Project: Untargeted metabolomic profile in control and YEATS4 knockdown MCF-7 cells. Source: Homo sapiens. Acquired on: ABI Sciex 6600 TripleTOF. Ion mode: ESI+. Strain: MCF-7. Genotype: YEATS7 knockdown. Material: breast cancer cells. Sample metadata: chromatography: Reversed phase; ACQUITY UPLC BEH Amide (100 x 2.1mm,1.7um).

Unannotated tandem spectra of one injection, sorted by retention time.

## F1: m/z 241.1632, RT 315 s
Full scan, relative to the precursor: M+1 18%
# m/z	интенсивность
40.9614	29
54.9843	29
58.0672	214
70.0678	44
71.0488	29
84.0843	76
98.9776	1000
128.1163	58
196.1028	58
241.1627	607

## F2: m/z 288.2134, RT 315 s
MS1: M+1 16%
# m/z	интенсивность
45.0419	133
60.0588	133
70.0678	532
86.0989	665
98.9818	665
106.0861	266
116.0772	266
158.0945	266
175.1244	1000
241.1605	399

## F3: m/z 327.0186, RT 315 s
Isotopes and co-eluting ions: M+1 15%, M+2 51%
# m/z	интенсивность
67.0702	57
77.0175	57
92.9795	57
98.9860	1000
102.0845	57
108.8615	57
114.8886	57
123.8964	57
215.0366	114
290.8185	114

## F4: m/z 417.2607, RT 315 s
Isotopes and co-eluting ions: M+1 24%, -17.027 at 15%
# m/z	интенсивность
86.0989	266
112.0905	51
156.1181	63
158.1016	51
175.1299	187
225.1373	63
271.1902	160
387.2543	51
399.2490	105
417.2623	1000

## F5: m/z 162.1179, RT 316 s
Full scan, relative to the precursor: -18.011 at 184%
# m/z	интенсивность
43.0176	333
48.0026	333
56.0503	1000
58.0651	1000
60.0839	333
64.0066	333
73.0169	333
74.0110	333
78.9899	333
85.0303	667

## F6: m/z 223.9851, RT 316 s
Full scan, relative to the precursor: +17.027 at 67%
# m/z	интенсивность
40.9659	500
43.0194	500
59.0394	500
60.0458	500
63.9920	500
73.9832	500
77.0410	500
93.0731	1000
95.9751	500
97.0548	500

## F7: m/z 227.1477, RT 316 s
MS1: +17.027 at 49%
# m/z	интенсивность
41.0595	111
42.0342	111
69.0727	223
70.0655	223
84.0831	1000
95.0604	223
96.0853	223
103.0111	223
168.1431	223
210.1375	223

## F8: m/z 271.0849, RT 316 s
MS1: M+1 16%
# m/z	интенсивность
67.9108	200
70.0679	400
77.0879	200
124.0859	400
134.0615	400
149.0737	400
152.0778	1000
152.8222	400
176.0966	400
254.1194	400

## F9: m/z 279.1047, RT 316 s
# m/z	интенсивность
57.0724	123
61.0156	12
65.0418	25
93.0365	19
121.0256	31
149.0274	1000
173.0588	12
201.0539	164
279.1068	179

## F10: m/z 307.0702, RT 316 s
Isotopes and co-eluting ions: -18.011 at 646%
# m/z	интенсивность
112.0236	235
140.0233	314
149.0274	755
158.0292	314
186.0256	1000
214.0281	157
215.0594	235
225.0405	157
243.0566	235
261.1232	157

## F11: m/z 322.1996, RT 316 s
# m/z	интенсивность
69.0330	333
70.0691	1000
75.9434	333
91.0478	333
98.0584	333
116.0727	667
160.9024	667
175.1226	667
262.1644	1000
305.1774	667

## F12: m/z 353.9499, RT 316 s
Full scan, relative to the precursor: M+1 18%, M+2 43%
# m/z	интенсивность
58.0694	76
62.9329	152
76.0745	152
86.0585	228
104.0779	152
285.9049	1000
312.9226	228
313.9203	228
340.9186	716
341.9261	488

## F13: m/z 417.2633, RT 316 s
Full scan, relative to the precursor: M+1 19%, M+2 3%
# m/z	интенсивность
86.0976	251
112.0891	36
156.1182	45
158.0981	76
175.1226	264
197.1355	44
225.1312	69
271.1857	141
399.2436	63
417.2597	1000

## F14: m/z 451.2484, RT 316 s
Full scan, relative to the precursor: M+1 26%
# m/z	интенсивность
70.0667	71
86.0976	177
111.0485	71
175.1263	252
197.1395	71
225.1396	71
271.1903	177
304.1692	316
417.2626	1000
451.2547	213

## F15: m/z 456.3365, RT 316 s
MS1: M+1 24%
# m/z	интенсивность
72.0820	76
84.0856	76
129.1061	76
147.1138	76
176.8770	113
185.1736	113
226.1677	113
244.1797	1000
357.2657	76
456.3381	212

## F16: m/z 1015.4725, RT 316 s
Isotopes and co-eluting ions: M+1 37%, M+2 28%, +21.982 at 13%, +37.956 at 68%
# m/z	интенсивность
76.9658	101
129.1045	101
135.8721	101
159.9359	101
176.8434	101
178.8619	101
185.2195	101
205.9092	101
244.1731	302
1015.4852	1000

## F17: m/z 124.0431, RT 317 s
# m/z	интенсивность
41.0406	22
42.0351	1000
54.0463	22
58.0651	44
68.0498	33
78.0360	33
80.0526	33
81.0566	44
82.0567	33
95.0645	64

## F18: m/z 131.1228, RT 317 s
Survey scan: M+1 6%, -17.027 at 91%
# m/z	интенсивность
43.0194	153
55.0563	111
60.0458	64
72.0820	1000
114.0947	42

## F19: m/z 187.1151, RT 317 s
# m/z	интенсивность
70.0667	1000
72.0820	12

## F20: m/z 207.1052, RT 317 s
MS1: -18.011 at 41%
# m/z	интенсивность
42.0370	29
43.0213	58
45.0335	58
56.0514	58
60.0468	248
70.0667	1000
74.0606	415
102.0576	145
114.0587	58
120.0720	58

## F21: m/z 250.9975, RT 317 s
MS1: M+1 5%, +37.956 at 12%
# m/z	интенсивность
57.0373	26
59.0491	53
70.0644	26
72.0784	26
81.0490	26
150.0947	53
176.8845	53
196.9757	284
216.1159	53
223.9855	1000

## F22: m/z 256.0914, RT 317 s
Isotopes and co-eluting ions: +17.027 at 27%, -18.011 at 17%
# m/z	интенсивность
46.9616	36
55.0250	36
57.0342	107
59.0524	36
69.0377	71
89.0620	71
115.0409	71
124.0436	1000
138.9577	71
251.9911	71

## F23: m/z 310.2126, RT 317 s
# m/z	интенсивность
46.0645	343
70.0679	686
101.0676	343
102.8913	343
110.0747	343
122.0746	514
126.0568	514
171.0752	514
180.0706	686
213.1306	1000

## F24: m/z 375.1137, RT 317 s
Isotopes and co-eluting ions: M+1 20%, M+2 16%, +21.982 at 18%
# m/z	интенсивность
47.9189	500
70.0691	500
85.0407	500
88.9029	500
114.1067	500
115.1344	500
117.0529	500
119.1023	500
172.1098	1000
176.8901	1000

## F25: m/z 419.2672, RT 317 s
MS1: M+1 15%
# m/z	интенсивность
71.0856	64
86.1041	107
87.1033	86
116.0742	64
175.1245	107
176.1227	64
271.1880	64
273.1983	86
401.2680	64
419.2659	1000

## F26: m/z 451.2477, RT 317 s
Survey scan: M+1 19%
# m/z	интенсивность
50.9280	200
57.9912	200
68.8918	400
74.9923	400
178.0190	400
304.1765	800
305.1725	600
356.7160	400
419.2688	1000
451.2487	800

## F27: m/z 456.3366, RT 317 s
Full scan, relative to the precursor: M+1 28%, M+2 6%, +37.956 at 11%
# m/z	интенсивность
70.0691	70
86.1002	94
129.1061	70
147.1189	94
185.1736	94
213.1675	70
226.1635	163
244.1753	1000
357.2630	70
456.3381	224

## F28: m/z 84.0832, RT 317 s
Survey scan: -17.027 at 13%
# m/z	интенсивность
41.0415	184
42.0341	1000
43.0221	92
44.9995	79
46.9856	79
47.9655	92
52.9873	92
56.0523	184
61.8958	92
68.0625	92

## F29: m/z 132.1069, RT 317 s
# m/z	интенсивность
41.0406	214
43.0562	171
44.0495	542
56.0492	128
60.0467	214
62.9316	271
69.0714	214
72.0819	576
73.0864	1000
86.0988	500

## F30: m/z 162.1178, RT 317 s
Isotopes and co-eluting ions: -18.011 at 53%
# m/z	интенсивность
43.0193	667
45.0353	333
46.0024	333
51.9004	333
56.0492	333
60.0805	667
78.9847	1000
85.0289	667
86.1001	667
102.0901	667

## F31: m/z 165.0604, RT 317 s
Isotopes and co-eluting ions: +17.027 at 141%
# m/z	интенсивность
77.0409	93
78.0358	62
82.9988	1000
91.0556	124
95.0492	155
101.0081	93
111.0068	377
119.0484	93
123.0483	93
124.0230	93

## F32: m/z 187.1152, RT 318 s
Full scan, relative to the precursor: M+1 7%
# m/z	интенсивность
70.0666	1000

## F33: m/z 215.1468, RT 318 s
# m/z	интенсивность
42.0360	12
43.9079	12
44.0486	12
56.0481	12
58.0650	25
70.0666	1000
72.0843	482
114.0570	25
154.9366	25
169.1375	50

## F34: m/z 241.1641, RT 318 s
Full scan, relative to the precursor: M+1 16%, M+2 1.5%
# m/z	интенсивность
58.0661	73
72.0843	18
84.0778	36
98.0972	18
98.9789	1000
116.0740	18
116.9888	18
128.1082	18
196.1065	66
241.1624	325

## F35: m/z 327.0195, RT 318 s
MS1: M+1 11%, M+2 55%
# m/z	интенсивность
55.9997	67
63.9334	67
72.9459	67
86.0740	67
98.9901	1000
108.1338	67
110.0745	67
155.0853	201
215.0302	134
241.1581	201

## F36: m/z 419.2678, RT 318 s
# m/z	интенсивность
71.0879	96
86.1014	120
175.1205	120
176.1206	120
177.1310	147
227.1342	120
271.1806	120
273.1931	120
401.2532	120
419.2680	1000

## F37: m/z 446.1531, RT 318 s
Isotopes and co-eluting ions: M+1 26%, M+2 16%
# m/z	интенсивность
56.9121	200
66.0737	200
86.0975	400
95.1109	200
118.0904	200
125.0974	200
129.8255	200
131.1113	200
419.2680	1000
446.1544	995

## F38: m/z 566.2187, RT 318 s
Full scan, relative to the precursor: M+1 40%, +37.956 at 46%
# m/z	интенсивность
61.0638	333
104.0491	333
133.9230	333
139.0519	333
147.0709	333
169.9060	333
247.0977	667
262.1161	667
375.1564	667
393.1503	1000

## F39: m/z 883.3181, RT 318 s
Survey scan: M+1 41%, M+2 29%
# m/z	интенсивность
95.0807	1000
191.8377	500
196.0219	500
211.8825	500
228.1075	500
257.9666	500
262.2549	500
265.1670	500
270.3227	500
289.7694	500

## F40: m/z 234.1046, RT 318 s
# m/z	интенсивность
43.0193	400
45.0353	400
55.0520	400
69.0340	400
83.0513	600
84.0481	600
87.0481	400
111.0498	1000
155.0748	600
179.8724	600

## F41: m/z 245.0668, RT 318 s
# m/z	интенсивность
46.0482	98
70.0666	196
78.9023	98
80.0575	98
84.0443	98
98.8768	98
102.9738	196
105.9427	98
110.0627	98
142.0392	1000

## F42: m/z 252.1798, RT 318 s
# m/z	интенсивность
40.9191	120
43.0037	120
57.0351	120
59.0631	120
110.0980	241
114.0390	241
157.8470	241
179.0872	241
250.3002	241
252.1826	1000

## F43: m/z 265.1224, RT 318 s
# m/z	интенсивность
42.0360	74
47.9821	74
70.0654	149
81.0489	74
84.0829	74
108.9244	149
122.0759	1000
144.0478	297
196.9715	297
223.9809	811

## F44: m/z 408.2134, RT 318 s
# m/z	интенсивность
55.0562	200
58.9475	200
72.0855	400
126.0565	600
138.0577	600
144.0731	1000
168.0663	600
186.0809	800
204.0939	800
205.1211	400

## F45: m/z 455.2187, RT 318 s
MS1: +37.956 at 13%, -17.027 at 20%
# m/z	интенсивность
116.0725	500
163.0987	500
176.8786	500
299.1137	750
381.2017	500
390.0494	500
395.1844	1000
411.2351	500
437.2228	750
438.2019	750

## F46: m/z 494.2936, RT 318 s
# m/z	интенсивность
52.0047	500
105.0002	500
113.9925	500
131.1225	500
149.9533	500
157.8665	500
176.8805	1000
221.1380	1000
296.9278	1000
366.1843	1000

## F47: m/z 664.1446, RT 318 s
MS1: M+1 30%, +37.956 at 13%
# m/z	интенсивность
136.0636	570
232.0896	760
238.1948	380
348.0912	570
428.0588	570
524.0796	1000
534.0422	380
542.0942	570
612.7983	380
639.5911	380

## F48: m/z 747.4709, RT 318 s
# m/z	интенсивность
192.8063	109
205.2238	109
250.2247	217
386.9719	217
428.0472	217
542.0811	326
650.4057	217
664.3104	217
738.8334	217
747.4611	1000

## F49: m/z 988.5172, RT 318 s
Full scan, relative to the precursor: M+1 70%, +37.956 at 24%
# m/z	интенсивность
151.0308	333
180.0175	333
184.8063	333
197.9668	333
235.0989	333
244.1507	333
266.8426	333
274.0254	333
409.6577	667
747.4764	1000

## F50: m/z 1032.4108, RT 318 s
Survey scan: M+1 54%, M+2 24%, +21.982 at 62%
# m/z	интенсивность
155.0748	201
156.0354	201
170.0434	201
183.9686	201
428.0675	402
448.4192	402
525.3963	804
623.3638	603
745.3378	402
988.4988	1000

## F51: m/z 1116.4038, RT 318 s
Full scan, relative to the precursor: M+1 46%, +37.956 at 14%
# m/z	интенсивность
131.0437	51
132.0398	51
149.1661	51
167.9042	51
190.9025	51
198.0657	51
263.1091	102
1032.3922	255
1056.7421	102
1116.4132	1000

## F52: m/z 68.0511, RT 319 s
# m/z	интенсивность
41.0154	857
41.9277	857
43.9564	857
44.2971	1000
44.9967	857
45.9910	857
47.4870	1000
52.5993	1000
59.6522	1000
65.5414	1000

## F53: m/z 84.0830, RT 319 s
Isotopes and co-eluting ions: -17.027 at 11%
# m/z	интенсивность
40.9201	90
41.0397	361
41.9113	77
42.0333	1000
43.0185	271
44.0197	77
45.0382	90
47.9860	90
55.0573	90
56.0503	451

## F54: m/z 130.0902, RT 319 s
# m/z	интенсивность
41.0235	41
42.0360	82
43.0563	82
49.9846	41
56.0493	82
65.0440	82
67.0587	123
70.0690	1000
83.0565	82
84.0792	82

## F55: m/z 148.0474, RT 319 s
# m/z	интенсивность
44.9816	83
46.9953	143
56.0503	57
67.0564	199
69.0575	77
74.0074	1000
84.0817	354
88.0238	138
102.0037	124
120.0150	47

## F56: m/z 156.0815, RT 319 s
# m/z	интенсивность
56.0503	131
58.0672	175
74.0098	175
81.0452	219
82.0554	353
83.0617	939
84.0843	131
93.0473	652
95.0617	175
110.0717	1000

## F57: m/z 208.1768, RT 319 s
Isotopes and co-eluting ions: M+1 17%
# m/z	интенсивность
40.9632	38
59.0523	38
68.0405	38
77.0398	77
83.0591	77
110.0761	115
178.1221	77
192.1437	154
193.1561	285
208.1760	1000

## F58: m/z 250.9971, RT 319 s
# m/z	интенсивность
46.9327	48
59.0513	72
72.0808	24
84.0882	24
101.8930	24
188.1227	48
196.9737	288
208.1740	72
223.9833	1000
250.9992	48

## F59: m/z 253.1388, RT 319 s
# m/z	интенсивность
57.0702	150
67.9698	75
70.0679	75
81.0730	75
83.0655	75
93.0459	75
94.9316	75
96.0853	225
110.0731	1000
156.1269	150

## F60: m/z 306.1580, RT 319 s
# m/z	интенсивность
82.0338	400
84.0830	400
104.0607	400
110.0746	400
116.0212	400
130.0948	600
140.0200	400
147.1154	400
186.0294	1000
243.0521	800
